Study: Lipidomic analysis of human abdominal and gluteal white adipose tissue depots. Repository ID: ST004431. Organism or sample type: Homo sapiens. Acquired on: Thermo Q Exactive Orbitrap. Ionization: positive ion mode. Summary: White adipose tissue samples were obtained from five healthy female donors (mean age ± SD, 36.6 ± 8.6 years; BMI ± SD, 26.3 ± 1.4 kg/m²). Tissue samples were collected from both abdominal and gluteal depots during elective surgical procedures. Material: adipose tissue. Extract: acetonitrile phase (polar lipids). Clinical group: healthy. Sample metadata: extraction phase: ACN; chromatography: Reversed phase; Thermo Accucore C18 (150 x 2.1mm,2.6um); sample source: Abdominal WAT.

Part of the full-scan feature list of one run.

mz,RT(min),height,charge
732.6226,9.84,5.1e5,-
732.5015,9.84,3.8e5,-
725.6240,9.84,3.3e5,-
929.5202,9.84,2.9e5,-
774.5432,9.84,2.8e5,-
760.0523,9.84,2.5e5,-
732.4670,9.84,1.9e5,-
285.2065,9.84,1.6e5,-
549.9186,9.84,1.4e5,-
1121.7598,9.84,1.0e5,-
864.7655,9.84,1.0e5,-
268.1991,9.84,1.0e5,-
371.3271,9.84,9.7e4,-
330.2645,9.84,8.9e4,-
353.2692,9.84,8.7e4,-
510.4890,9.88,4.9e5,-
778.5729,9.88,4.6e5,1
779.0661,9.88,2.0e5,-
856.5831,9.88,2.0e5,-
812.4951,9.88,1.9e5,-
851.5031,9.88,1.5e5,-
389.2550,9.88,1.5e5,-
308.2802,9.88,7.6e4,-
446.3483,9.88,7.3e4,-
769.5936,9.93,4.6e5,-
385.3468,9.93,4.5e5,-
328.2483,9.93,1.2e5,-
358.3681,9.93,1.2e5,-
807.0664,9.98,4.6e5,-
806.0612,9.98,4.4e5,-
942.5431,9.98,3.3e5,-
776.5524,9.98,1.3e5,-
663.4548,9.98,9.2e4,-
823.5457,10.02,5.8e5,-
792.5504,10.02,4.9e5,2
768.0461,10.02,4.7e5,-
891.5461,10.02,4.2e5,-
439.3151,10.02,1.8e5,-
1052.5010,10.02,1.7e5,-
398.7621,10.02,1.5e5,-
